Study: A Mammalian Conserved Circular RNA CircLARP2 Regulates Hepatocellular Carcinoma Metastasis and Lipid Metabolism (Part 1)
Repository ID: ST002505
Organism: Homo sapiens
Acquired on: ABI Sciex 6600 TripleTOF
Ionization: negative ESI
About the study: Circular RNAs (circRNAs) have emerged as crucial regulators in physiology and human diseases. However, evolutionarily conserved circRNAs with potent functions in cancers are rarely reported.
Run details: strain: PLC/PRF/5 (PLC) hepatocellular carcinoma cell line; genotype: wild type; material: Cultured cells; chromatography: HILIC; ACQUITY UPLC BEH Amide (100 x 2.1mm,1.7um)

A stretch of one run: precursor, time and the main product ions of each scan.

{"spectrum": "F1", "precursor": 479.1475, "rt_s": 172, "mz": [134.0437, 142.0667, 214.0214, 254.2194, 255.2375, 281.2442, 283.2650, 344.0900, 479.1424], "intensity": [0.057, 0.057, 0.057, 0.086, 0.057, 0.057, 0.086, 1.000, 0.183]}

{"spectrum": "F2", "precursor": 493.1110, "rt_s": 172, "mz": [59.0118, 72.9909, 135.0461, 239.0739, 253.2010, 282.2584, 284.0673, 319.0456, 344.0978, 360.1092, 419.1012, 449.1287, 475.0849, 479.1609], "intensity": [0.140, 0.280, 0.140, 0.140, 0.140, 0.280, 0.280, 0.280, 1.000, 0.280, 0.280, 0.280, 0.280, 0.280]}

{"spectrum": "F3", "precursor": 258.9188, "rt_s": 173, "mz": [41.9980, 42.9965, 43.0029, 74.0257, 173.0371, 180.9459, 181.1293, 214.9104, 240.9111], "intensity": [0.250, 0.250, 0.250, 1.000, 0.250, 0.250, 0.250, 0.500, 1.000]}

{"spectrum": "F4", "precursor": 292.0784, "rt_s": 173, "mz": [74.0282, 101.0206, 129.0448, 134.0535, 153.0641], "intensity": [1.000, 1.000, 1.000, 1.000, 1.000]}

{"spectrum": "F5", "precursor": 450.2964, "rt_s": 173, "mz": [75.0058, 78.9580, 134.0372, 195.0011, 198.0444, 210.0480, 224.0695, 253.2055, 253.2166, 255.2308, 302.9158, 316.0684, 340.1628, 450.2937], "intensity": [0.135, 0.135, 0.135, 0.135, 0.135, 0.135, 0.270, 0.135, 0.270, 0.135, 0.135, 0.270, 0.135, 1.000]}

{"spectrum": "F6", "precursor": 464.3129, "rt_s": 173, "mz": [78.9568, 94.9761, 96.9568, 134.0437, 140.0091, 140.9785, 196.0365, 204.0592, 204.0773, 224.0632, 332.0919, 375.2370, 450.2907, 464.3078], "intensity": [0.057, 0.057, 0.057, 0.057, 0.113, 0.057, 0.227, 0.113, 0.113, 0.113, 0.113, 0.113, 0.113, 1.000]}

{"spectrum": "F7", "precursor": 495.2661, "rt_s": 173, "mz": [78.9605, 134.0486, 152.9946, 195.0011, 195.0089, 196.0306, 267.2257, 281.2489, 291.0774, 418.3076, 419.1069, 437.2756, 477.2650, 492.3378], "intensity": [0.121, 0.121, 0.243, 0.243, 0.121, 0.121, 0.121, 0.607, 0.121, 0.243, 0.121, 0.121, 0.364, 1.000]}

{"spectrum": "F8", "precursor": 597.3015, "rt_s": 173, "mz": [152.9824, 152.9963, 154.9998, 238.9892, 255.2263, 283.2697, 285.1221, 313.0007, 437.2521, 479.2716, 480.2873, 480.3088, 498.2794, 597.3065], "intensity": [0.108, 0.324, 0.108, 0.108, 0.216, 0.108, 0.108, 0.108, 0.216, 0.108, 0.216, 0.432, 0.324, 1.000]}

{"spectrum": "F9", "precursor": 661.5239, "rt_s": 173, "mz": [78.9593, 168.0424, 437.2609, 480.2934, 480.3057, 498.2732, 597.2791, 597.3237, 617.3522, 661.5187], "intensity": [0.047, 0.047, 0.047, 0.094, 0.047, 0.047, 0.141, 0.094, 0.047, 1.000]}

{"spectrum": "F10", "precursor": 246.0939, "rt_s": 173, "mz": [100.9274, 100.9359], "intensity": [1.000, 1.000]}

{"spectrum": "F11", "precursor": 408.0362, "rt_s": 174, "mz": [134.0502, 149.0901, 216.0696, 291.2068, 308.2262, 352.2201, 371.9426, 389.8821], "intensity": [0.333, 0.333, 0.333, 0.667, 1.000, 0.333, 0.333, 0.333]}

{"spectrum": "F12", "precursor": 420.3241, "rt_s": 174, "mz": [78.9593, 81.0430, 110.0683, 134.0470, 154.0583, 158.0640, 204.0693, 230.0530, 257.0456, 283.2555, 286.0815, 322.2738, 341.2392, 420.3188], "intensity": [0.250, 0.250, 0.250, 0.750, 1.000, 0.250, 0.500, 0.250, 0.250, 0.250, 0.250, 0.250, 0.250, 1.000]}

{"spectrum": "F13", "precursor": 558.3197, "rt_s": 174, "mz": [279.2284, 281.2419, 283.2555, 303.2215, 303.2362, 361.1819, 374.1409, 391.1289, 420.3130, 500.2637, 506.2940, 506.3193, 508.3163, 508.3353], "intensity": [0.073, 1.000, 0.363, 0.073, 0.145, 0.073, 0.073, 0.073, 0.073, 0.073, 0.216, 0.724, 0.145, 0.218]}

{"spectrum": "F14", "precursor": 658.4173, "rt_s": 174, "mz": [281.2442, 283.2318, 283.2626, 303.2264, 357.1369, 374.1789, 506.3224, 506.3541, 508.3353, 608.3879, 658.4107], "intensity": [0.570, 0.080, 0.080, 0.080, 0.080, 0.080, 0.240, 0.080, 0.160, 0.080, 1.000]}

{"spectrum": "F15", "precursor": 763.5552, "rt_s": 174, "mz": [658.3962, 659.4855, 659.5181, 687.5375, 689.5654, 713.5590, 714.5427, 714.5765, 714.5953, 763.5494], "intensity": [0.076, 0.051, 0.076, 0.076, 0.209, 1.000, 0.076, 0.101, 0.051, 0.051]}

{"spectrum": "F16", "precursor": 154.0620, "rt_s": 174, "mz": [93.0455], "intensity": [1.000]}

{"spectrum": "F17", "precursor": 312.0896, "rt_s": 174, "mz": [72.9933, 94.9788, 107.0480, 142.0917, 150.0403, 163.0060, 184.0399, 196.1545, 214.0460, 232.0649, 232.1355, 250.0781, 276.0744, 276.0908], "intensity": [0.200, 0.200, 0.200, 0.200, 0.600, 0.200, 0.200, 0.400, 0.200, 0.200, 0.200, 1.000, 0.600, 0.400]}

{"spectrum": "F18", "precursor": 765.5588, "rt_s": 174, "mz": [281.2488, 282.2677, 303.2385, 429.8993, 509.2859, 689.5319, 691.5443, 701.5645, 713.5474, 714.5349, 714.5649, 715.5568, 716.5457, 765.5499], "intensity": [0.166, 0.055, 0.111, 0.055, 0.166, 0.111, 0.055, 0.555, 0.795, 0.111, 0.166, 1.000, 0.111, 0.222]}

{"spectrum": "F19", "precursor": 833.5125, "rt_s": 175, "mz": [701.5496, 713.5586, 714.5574, 715.5681, 721.3796, 746.4761, 751.3751, 751.4136, 753.4024, 765.5266, 765.5771, 766.5377, 783.6248, 833.5114], "intensity": [0.135, 0.376, 0.090, 0.522, 0.090, 0.090, 0.090, 0.090, 0.090, 0.090, 0.090, 0.090, 0.090, 1.000]}

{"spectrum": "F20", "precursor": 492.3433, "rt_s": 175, "mz": [78.9592, 134.0339, 163.0383, 168.0369, 195.9715, 196.0325, 253.2143, 255.2262, 267.2256, 283.2577, 283.2696, 419.1153, 480.3086, 492.3407], "intensity": [0.115, 0.038, 0.038, 0.038, 0.038, 0.077, 0.077, 0.245, 0.077, 0.192, 0.077, 0.077, 0.077, 1.000]}

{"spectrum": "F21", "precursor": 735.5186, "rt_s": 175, "mz": [685.5233, 687.5372, 688.5360], "intensity": [0.323, 1.000, 0.055]}

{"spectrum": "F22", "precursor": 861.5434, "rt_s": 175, "mz": [687.5372, 688.5360, 861.5356], "intensity": [1.000, 0.096, 0.903]}

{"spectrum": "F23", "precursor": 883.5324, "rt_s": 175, "mz": [241.0135, 281.2393, 579.2880, 687.5372, 723.4946, 723.5173, 861.5480, 862.5422, 880.7454, 883.5249], "intensity": [0.015, 0.015, 0.015, 0.119, 0.037, 0.015, 0.299, 0.029, 0.015, 1.000]}

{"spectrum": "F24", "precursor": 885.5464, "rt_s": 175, "mz": [241.0222, 281.2559, 419.2477, 579.2981, 687.5261, 723.5173, 725.4916, 725.5181, 861.5314, 861.5851, 880.7288, 882.7440, 883.5416, 885.5392], "intensity": [0.011, 0.007, 0.007, 0.007, 0.011, 0.007, 0.007, 0.011, 0.018, 0.011, 0.011, 0.011, 0.176, 1.000]}

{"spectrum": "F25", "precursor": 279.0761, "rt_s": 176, "mz": [41.9990, 79.9563, 110.0167, 110.0226, 110.0285, 111.0182, 132.0793, 140.0391, 186.0796, 200.0507, 200.0646, 260.9169], "intensity": [0.500, 0.500, 0.500, 1.000, 0.500, 1.000, 0.500, 0.500, 0.500, 0.500, 0.500, 1.000]}

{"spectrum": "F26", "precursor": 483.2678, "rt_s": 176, "mz": [152.9998, 224.0696, 227.0324, 255.2331, 464.3231, 465.3198, 483.2637], "intensity": [0.104, 0.057, 0.151, 1.000, 0.174, 0.057, 0.517]}

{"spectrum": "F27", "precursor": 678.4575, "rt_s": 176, "mz": [122.9804, 253.2167, 281.2561, 303.2339, 478.2910, 478.3217, 506.3226, 506.3479, 528.3094, 591.3566], "intensity": [0.667, 1.000, 0.667, 0.333, 0.667, 0.667, 0.333, 0.333, 0.333, 0.333]}

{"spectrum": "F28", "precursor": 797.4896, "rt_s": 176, "mz": [92.9250, 92.9331, 94.9268, 94.9734, 94.9816, 108.9039, 672.4564, 673.4990, 678.4711, 685.5276, 759.4821, 761.4583, 761.4893, 797.4808], "intensity": [0.315, 0.315, 1.000, 0.105, 0.315, 0.315, 0.105, 0.105, 0.105, 0.795, 0.420, 0.315, 0.210, 0.315]}

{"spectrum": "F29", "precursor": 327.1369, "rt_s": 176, "mz": [57.0360, 74.0270, 97.0371, 111.0612, 122.0984, 123.0536, 141.0169, 191.1218, 281.1595, 293.1524], "intensity": [0.750, 1.000, 0.250, 0.500, 0.250, 0.250, 0.250, 0.750, 0.500, 0.250]}

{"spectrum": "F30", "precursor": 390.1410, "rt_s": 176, "mz": [43.0002, 59.0075, 75.0119, 86.0202, 130.0652, 130.0860, 142.0667, 151.0646, 158.0587, 164.0699, 186.0547, 261.0985, 272.0689, 346.1445], "intensity": [0.333, 0.333, 0.667, 0.333, 0.667, 0.333, 1.000, 0.333, 0.333, 0.333, 0.667, 1.000, 0.667, 0.667]}
